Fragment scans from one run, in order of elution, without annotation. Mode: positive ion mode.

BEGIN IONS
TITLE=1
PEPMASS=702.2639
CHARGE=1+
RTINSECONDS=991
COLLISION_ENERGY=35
441.7745 100
522.1817 79
685.4218 78
250.9432 56
689.7645 55
303.9444 37
END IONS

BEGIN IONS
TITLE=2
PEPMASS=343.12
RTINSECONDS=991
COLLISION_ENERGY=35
325.0707 100
324.3907 22
162.7968 12
202.9736 1
189.2207 1
271.0699 1
END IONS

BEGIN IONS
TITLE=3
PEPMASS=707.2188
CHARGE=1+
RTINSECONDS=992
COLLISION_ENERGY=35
365.1980 100
366.2379 28
305.2396 3
END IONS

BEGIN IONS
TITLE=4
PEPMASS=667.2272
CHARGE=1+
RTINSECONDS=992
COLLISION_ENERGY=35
486.6826 100
648.8968 28
343.0543 27
325.1727 24
465.7220 13
END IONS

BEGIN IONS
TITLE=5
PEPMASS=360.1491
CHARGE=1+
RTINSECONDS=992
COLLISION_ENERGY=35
344.0594 100
353.2688 51
343.3232 23
263.2131 10
243.0157 8
281.2431 5
205.0177 5
326.0356 4
352.2713 3
301.0524 3
272.1714 2
180.8521 1
END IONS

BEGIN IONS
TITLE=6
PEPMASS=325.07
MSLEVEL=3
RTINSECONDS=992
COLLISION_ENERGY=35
162.9115 100
144.8456 69
212.5937 37
260.2199 32
306.9499 25
END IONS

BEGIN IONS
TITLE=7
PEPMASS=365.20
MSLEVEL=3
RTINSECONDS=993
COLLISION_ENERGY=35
305.3141 100
347.2333 33
348.2920 24
275.2832 16
203.0712 14
306.2680 11
288.4540 11
204.0486 11
246.1469 8
185.1676 3
END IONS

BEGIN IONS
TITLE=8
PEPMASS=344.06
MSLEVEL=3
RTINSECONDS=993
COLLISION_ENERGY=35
325.9165 100
302.5571 80
298.2261 36
288.8317 20
268.6078 17
END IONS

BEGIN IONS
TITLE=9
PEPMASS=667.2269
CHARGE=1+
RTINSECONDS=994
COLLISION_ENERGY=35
648.9214 100
486.7656 39
324.6725 38
496.2629 16
606.7237 11
473.8127 5
507.8411 5
616.9175 4
END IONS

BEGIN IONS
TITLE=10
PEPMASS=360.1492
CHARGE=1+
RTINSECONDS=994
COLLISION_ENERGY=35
343.8300 100
325.8707 11
281.2303 10
353.2742 7
307.7038 6
332.1985 5
302.1759 3
322.9294 3
180.8461 3
321.1667 3
272.1947 2
352.2189 2
324.3542 2
290.1664 2
END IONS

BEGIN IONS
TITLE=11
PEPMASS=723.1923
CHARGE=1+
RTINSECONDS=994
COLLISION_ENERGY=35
555.4417 100
533.1846 70
486.1749 56
685.9866 31
END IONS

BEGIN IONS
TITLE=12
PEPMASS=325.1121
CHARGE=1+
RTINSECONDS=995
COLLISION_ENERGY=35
268.1931 100
269.2408 45
306.9165 4
212.0667 3
144.8386 3
163.0070 2
288.9312 2
END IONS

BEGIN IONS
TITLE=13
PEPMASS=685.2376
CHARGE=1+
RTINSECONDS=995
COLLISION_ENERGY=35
488.5505 100
589.4236 80
651.0734 73
567.9899 59
554.5482 57
669.0497 49
494.8741 20
END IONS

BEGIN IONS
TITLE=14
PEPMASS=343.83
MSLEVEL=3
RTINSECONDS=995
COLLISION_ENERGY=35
325.4193 100
263.1501 59
126.8167 42
END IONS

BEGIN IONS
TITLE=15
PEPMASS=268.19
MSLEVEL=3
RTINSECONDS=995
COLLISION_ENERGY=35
212.1004 100
252.1991 4
213.2077 2
END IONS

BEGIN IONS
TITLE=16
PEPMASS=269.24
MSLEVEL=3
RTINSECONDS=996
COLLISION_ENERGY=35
213.1413 100
212.1334 53
253.1024 10
END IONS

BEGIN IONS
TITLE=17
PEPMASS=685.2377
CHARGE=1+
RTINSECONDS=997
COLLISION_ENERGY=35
649.8954 100
342.9630 39
344.0038 33
648.5002 29
667.9683 17
304.3643 9
397.6713 9
554.6516 8
460.7523 6
END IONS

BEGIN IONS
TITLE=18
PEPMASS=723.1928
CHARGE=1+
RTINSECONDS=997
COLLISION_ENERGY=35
382.2343 100
553.2907 91
381.2702 70
625.4031 49
535.2530 48
371.0754 41
544.4357 22
603.9559 18
633.8391 17
286.3409 13
208.8168 13
END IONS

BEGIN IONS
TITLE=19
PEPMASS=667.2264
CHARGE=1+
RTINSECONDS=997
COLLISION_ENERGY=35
648.9804 100
486.8942 48
505.1985 35
450.5405 33
613.1496 18
647.7877 15
325.1784 11
547.5355 10
631.0516 9
343.0481 5
468.5512 4
607.3833 4
END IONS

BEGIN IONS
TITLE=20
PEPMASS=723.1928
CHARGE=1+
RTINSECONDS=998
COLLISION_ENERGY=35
626.9888 100
553.9793 71
689.2084 39
383.2006 22
381.6970 14
566.3406 12
504.1238 9
382.3046 7
END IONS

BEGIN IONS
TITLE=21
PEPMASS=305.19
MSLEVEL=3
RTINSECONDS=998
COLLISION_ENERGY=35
245.0579 100
275.1597 10
185.1255 4
287.1928 4
246.1186 2
262.8466 1
END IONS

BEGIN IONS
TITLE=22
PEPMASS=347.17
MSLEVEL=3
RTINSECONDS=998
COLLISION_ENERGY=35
184.8021 100
203.1322 54
182.0256 27
329.2236 17
END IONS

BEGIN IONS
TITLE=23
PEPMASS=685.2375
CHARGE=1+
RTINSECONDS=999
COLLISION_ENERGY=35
667.8989 100
612.3566 83
END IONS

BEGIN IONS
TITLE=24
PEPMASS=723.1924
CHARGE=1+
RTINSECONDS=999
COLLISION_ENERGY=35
382.1404 100
381.1542 37
END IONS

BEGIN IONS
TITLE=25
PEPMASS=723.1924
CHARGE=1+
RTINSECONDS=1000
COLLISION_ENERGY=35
553.3731 100
383.3821 99
381.4109 27
615.9712 24
END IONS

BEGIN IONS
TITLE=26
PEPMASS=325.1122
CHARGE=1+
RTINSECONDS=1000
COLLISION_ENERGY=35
268.1875 100
269.1971 90
163.0664 18
264.1026 7
264.8463 5
289.2220 5
306.9202 4
192.9596 3
271.1051 2
97.0010 2
212.0207 1
END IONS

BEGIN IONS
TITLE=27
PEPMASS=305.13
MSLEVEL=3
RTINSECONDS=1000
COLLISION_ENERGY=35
245.1243 100
246.1589 3
275.2144 3
185.1628 2
215.2115 2
287.1436 2
END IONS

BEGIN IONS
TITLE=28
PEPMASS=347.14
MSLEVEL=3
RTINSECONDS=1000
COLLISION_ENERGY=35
317.2709 100
185.1783 67
283.2491 59
END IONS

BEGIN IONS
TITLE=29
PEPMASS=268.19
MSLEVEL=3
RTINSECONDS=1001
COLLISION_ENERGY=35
212.0355 100
252.1594 9
END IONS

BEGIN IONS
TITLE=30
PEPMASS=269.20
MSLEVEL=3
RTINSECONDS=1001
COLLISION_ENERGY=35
213.0432 100
212.1664 20
253.3002 3
END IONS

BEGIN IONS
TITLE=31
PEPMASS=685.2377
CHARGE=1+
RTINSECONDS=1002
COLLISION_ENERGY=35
667.9383 100
515.1633 75
325.1487 60
649.9088 53
END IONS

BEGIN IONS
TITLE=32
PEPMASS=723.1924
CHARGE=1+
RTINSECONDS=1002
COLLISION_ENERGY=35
420.1732 100
503.7927 82
552.9119 64
608.1470 51
END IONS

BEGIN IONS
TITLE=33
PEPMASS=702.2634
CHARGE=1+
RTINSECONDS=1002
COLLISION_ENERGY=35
686.5865 100
638.4031 45
543.5754 34
571.4730 20
458.3890 16
664.9168 16
612.8460 8
656.3857 7
END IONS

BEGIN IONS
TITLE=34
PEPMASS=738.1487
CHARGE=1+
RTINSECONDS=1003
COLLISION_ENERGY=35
456.1002 100
483.9642 9
396.0767 9
438.2570 8
727.4222 7
337.0376 7
371.3036 4
276.0446 3
720.7713 3
701.9328 2
498.5308 2
END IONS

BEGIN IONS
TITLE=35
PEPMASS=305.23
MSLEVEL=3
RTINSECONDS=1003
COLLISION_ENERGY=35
245.0913 100
275.2703 6
246.1167 3
287.3404 3
184.9507 3
143.0850 2
END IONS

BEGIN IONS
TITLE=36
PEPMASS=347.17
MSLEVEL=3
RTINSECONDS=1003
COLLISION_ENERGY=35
202.8939 100
184.9606 82
317.3317 48
204.0842 30
END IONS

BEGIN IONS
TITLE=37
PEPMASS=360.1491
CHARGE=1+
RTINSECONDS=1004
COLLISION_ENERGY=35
342.9558 100
324.8769 14
306.7934 7
180.8276 3
162.9161 2
305.8269 1
END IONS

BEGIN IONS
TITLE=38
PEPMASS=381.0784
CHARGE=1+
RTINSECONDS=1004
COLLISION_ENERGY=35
290.6799 100
292.8431 22
351.0315 12
138.1768 12
320.7304 11
363.1145 10
322.0394 7
END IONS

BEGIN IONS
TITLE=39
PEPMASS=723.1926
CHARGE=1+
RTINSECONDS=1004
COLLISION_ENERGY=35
381.1872 100
522.6622 56
625.2990 15
311.6119 11
END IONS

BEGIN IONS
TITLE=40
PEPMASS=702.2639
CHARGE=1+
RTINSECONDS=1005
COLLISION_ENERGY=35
686.3729 100
668.6932 61
441.3472 37
458.6701 37
END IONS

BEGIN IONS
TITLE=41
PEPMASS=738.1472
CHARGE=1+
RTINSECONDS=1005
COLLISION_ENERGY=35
456.1776 100
619.0059 23
679.0615 16
720.0063 10
647.9964 6
337.2338 6
396.0169 6
277.0766 5
438.1055 5
468.1583 3
566.3514 3
702.3032 2
540.1915 2
630.2700 2
END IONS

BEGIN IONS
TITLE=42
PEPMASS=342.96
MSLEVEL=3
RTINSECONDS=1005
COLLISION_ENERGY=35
325.1336 100
163.1308 4
END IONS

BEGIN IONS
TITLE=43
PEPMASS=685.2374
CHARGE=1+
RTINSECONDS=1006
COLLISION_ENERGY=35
666.9101 100
649.1748 61
343.1848 42
325.2816 29
504.9059 28
658.3986 21
486.7194 20
534.7704 16
520.3536 6
306.7515 6
614.0712 4
288.9218 4
END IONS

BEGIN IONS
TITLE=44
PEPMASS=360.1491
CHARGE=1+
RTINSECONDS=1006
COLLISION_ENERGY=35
343.0156 100
324.8386 17
342.3139 9
306.7603 6
162.8207 3
306.0434 1
180.8365 1
END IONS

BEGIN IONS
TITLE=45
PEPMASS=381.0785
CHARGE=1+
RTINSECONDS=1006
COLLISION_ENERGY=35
141.9063 100
360.0586 63
371.9926 53
363.2506 39
223.1326 38
335.8321 30
361.3573 16
END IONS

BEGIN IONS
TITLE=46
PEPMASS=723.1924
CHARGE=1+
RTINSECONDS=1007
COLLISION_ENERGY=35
381.1265 100
610.7733 22
294.6298 22
END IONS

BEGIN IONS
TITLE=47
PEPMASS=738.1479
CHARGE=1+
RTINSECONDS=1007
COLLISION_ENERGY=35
456.0866 100
437.9925 10
558.0091 9
280.7173 7
422.7133 7
348.2618 6
701.6661 5
618.9600 4
489.2214 3
397.0663 2
306.1552 2
569.9627 2
277.1121 2
515.5163 2
END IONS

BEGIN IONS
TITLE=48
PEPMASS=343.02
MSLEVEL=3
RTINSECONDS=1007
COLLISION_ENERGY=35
324.8885 100
324.0964 52
163.1237 35
180.9969 19
307.0688 17
END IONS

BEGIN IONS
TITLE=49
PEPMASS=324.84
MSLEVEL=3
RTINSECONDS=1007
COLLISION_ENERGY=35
163.1667 100
END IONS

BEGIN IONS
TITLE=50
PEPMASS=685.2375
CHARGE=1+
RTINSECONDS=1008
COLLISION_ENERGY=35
307.0866 100
END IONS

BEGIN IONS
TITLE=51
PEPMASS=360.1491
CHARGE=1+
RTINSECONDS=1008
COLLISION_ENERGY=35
342.9441 100
324.7785 17
306.8210 4
162.8474 2
305.7211 1
270.7667 1
END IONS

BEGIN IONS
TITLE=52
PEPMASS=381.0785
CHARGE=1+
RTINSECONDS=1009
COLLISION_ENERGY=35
290.6044 100
363.0763 69
339.5152 63
282.8205 44
321.1858 32
END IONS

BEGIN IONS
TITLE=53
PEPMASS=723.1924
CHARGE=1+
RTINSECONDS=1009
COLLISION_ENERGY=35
381.2338 100
321.1531 64
603.2416 14
END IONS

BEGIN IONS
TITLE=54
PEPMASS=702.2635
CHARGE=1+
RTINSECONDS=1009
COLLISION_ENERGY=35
686.8271 100
613.2639 100
686.1917 93
568.1314 66
643.3184 58
666.4658 44
589.7896 35
483.2517 31
670.4411 25
510.4069 25
679.1205 24
344.0145 24
END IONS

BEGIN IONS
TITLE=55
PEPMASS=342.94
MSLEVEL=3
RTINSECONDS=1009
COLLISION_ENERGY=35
324.7602 100
162.7145 8
141.9846 2
END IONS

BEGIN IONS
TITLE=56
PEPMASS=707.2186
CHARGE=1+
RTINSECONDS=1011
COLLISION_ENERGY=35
365.2220 100
END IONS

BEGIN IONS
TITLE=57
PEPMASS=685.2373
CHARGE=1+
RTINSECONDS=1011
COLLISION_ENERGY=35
666.8857 100
342.8890 20
324.9204 12
486.5508 10
649.0895 10
535.3273 9
430.2738 7
428.7580 7
625.2265 6
END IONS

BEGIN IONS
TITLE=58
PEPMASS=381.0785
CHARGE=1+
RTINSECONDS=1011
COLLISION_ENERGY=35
220.1140 100
373.4555 16
292.2398 8
363.3559 7
323.1426 6
364.0613 6
190.2018 5
202.0126 4
315.2844 2
335.8085 2
312.2516 2
END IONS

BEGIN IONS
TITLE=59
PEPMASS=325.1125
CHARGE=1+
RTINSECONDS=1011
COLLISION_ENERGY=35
269.1918 100
268.1692 79
306.9279 8
163.0195 7
253.2872 2
149.1726 2
126.9610 2
145.0612 1
235.1082 1
265.0674 1
154.9466 1
213.1435 1
END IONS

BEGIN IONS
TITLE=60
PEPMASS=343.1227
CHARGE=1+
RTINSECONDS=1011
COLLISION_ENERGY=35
325.8089 100
328.2156 18
307.8001 13
327.0849 7
163.7936 7
253.9611 3
END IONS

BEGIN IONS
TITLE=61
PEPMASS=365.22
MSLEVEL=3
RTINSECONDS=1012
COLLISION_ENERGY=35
305.1695 100
347.2696 88
203.0137 21
139.3004 3
334.9507 3
275.0624 3
245.1544 3
339.8900 1
185.2071 1
146.1695 1
END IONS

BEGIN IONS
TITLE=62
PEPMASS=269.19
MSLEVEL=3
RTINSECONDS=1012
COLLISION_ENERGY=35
213.1044 100
212.1264 23
156.8610 4
253.1059 3
184.1164 1
121.0486 1
END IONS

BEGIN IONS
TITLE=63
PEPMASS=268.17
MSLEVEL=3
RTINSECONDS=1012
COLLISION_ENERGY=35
212.0633 100
252.1624 5
212.9669 4
184.1206 2
END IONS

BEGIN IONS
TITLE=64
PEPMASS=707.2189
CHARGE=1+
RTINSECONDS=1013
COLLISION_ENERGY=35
365.2509 100
535.7236 2
END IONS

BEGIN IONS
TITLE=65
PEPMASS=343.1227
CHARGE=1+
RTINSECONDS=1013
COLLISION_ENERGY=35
324.9395 100
162.9182 7
306.9561 4
145.0544 3
307.9775 1
331.2121 1
END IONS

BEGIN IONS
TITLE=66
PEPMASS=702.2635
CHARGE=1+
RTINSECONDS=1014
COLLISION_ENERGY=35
656.4594 100
END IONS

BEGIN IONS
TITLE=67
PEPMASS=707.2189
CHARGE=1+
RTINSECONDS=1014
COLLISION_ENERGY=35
365.1271 100
366.2918 39
305.2403 2
END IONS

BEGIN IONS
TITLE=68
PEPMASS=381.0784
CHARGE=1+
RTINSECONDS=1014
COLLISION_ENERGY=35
220.1949 100
202.2887 12
263.2453 9
END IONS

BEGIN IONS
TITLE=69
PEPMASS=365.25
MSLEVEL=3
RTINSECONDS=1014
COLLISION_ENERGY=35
305.1650 100
347.3111 73
184.8485 7
170.3914 5
202.8468 3
END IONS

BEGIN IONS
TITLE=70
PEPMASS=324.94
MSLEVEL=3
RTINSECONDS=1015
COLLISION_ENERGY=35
307.2065 100
119.7987 14
144.4846 12
270.9764 10
162.8723 9
END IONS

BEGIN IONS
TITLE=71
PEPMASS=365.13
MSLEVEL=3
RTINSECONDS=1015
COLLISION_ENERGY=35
305.1394 100
347.3004 61
306.4446 20
204.3120 9
END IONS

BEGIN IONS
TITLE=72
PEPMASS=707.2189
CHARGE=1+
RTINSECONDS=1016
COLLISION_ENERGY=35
365.1876 100
END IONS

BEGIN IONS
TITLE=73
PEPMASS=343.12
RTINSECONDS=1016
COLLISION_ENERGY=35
325.0477 100
162.8457 8
180.8870 6
271.0655 4
289.0111 3
306.9477 3
306.2603 2
296.9468 1
188.2050 1
END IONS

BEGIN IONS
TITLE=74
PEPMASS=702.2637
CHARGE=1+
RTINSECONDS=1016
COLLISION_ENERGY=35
692.6230 100
324.7072 92
683.5591 63
684.7703 47
694.7868 18
END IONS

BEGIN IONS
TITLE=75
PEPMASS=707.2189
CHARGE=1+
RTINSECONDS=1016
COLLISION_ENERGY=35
365.2468 100
366.2689 44
588.1381 2
516.1857 2
635.5165 2
305.9148 1
547.0156 1
END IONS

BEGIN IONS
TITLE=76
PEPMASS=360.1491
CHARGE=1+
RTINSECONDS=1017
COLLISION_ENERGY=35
344.0174 100
325.8848 22
343.1212 10
281.3181 6
272.0631 5
162.9851 4
353.1975 3
307.2058 3
253.0425 3
205.1000 2
290.2274 2
308.1678 2
271.0711 2
180.8285 2
END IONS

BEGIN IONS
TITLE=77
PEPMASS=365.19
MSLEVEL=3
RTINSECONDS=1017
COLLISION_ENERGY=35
305.1782 100
347.2094 61
203.0102 14
245.0900 7
185.0251 6
END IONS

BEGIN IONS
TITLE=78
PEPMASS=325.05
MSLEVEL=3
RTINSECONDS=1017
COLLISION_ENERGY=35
135.8516 100
289.0126 90
298.1400 67
304.9382 61
163.2994 46
258.0115 28
END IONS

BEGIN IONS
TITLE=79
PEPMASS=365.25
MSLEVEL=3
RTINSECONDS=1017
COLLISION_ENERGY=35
305.1803 100
347.2299 86
306.1961 35
203.0667 17
348.1468 17
185.1229 11
245.0486 3
END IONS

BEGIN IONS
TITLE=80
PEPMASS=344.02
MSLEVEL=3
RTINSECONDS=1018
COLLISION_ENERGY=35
325.9818 100
263.0670 64
324.2938 12
158.6360 6
END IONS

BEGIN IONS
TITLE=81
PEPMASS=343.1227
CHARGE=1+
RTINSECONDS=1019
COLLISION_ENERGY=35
324.8425 100
163.0123 11
307.2341 2
288.9410 2
326.8704 1
END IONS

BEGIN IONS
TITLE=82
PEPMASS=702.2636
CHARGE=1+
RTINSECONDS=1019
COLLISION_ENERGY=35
224.1711 100
477.3618 69
END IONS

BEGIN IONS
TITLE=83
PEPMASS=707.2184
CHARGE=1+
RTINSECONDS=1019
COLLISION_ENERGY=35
365.1165 100
366.3068 80
690.1852 4
371.0225 2
252.0894 2
414.3744 1
END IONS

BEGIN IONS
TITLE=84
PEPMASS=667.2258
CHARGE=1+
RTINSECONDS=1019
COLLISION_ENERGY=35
648.7870 100
504.9461 44
289.1531 34
474.3055 27
483.4228 17
372.4022 12
END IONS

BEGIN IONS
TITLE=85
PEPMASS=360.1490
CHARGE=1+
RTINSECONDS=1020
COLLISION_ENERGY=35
343.9710 100
343.2248 16
307.7288 15
325.9314 9
324.8379 7
312.3322 6
272.2437 6
329.1055 4
289.1929 4
281.7578 4
353.0584 4
267.3347 3
255.8964 2
341.2782 2
END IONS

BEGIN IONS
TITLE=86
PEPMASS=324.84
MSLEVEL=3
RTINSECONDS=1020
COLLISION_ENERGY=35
307.3035 100
163.0159 50
307.9935 21
END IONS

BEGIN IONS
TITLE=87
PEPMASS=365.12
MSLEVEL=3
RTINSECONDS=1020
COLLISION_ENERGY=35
347.3012 100
305.0464 59
348.4624 15
275.1721 12
203.0544 7
185.4425 4
305.8708 3
END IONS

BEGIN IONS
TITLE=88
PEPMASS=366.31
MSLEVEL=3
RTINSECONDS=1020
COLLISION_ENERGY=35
348.3567 100
203.0609 56
304.8120 37
347.0623 29
184.9380 20
306.3904 16
END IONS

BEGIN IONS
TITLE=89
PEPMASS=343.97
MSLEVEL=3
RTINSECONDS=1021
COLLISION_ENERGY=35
325.8961 100
END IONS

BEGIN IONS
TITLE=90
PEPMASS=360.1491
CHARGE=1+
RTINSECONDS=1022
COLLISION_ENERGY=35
344.2087 100
307.7853 12
289.0361 11
353.2786 11
281.2009 7
272.0709 4
217.1048 2
285.0970 2
END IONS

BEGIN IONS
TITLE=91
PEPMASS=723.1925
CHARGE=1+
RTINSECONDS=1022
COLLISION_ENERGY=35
385.3876 100
342.8538 54
383.3480 40
627.0617 22
546.7623 20
END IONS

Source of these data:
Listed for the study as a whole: food metagenome, blank sample
Acquired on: LTQ-FT (Thermo Fisher Scientific)
Run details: food: Yogurt; organism: food metagenome
Project: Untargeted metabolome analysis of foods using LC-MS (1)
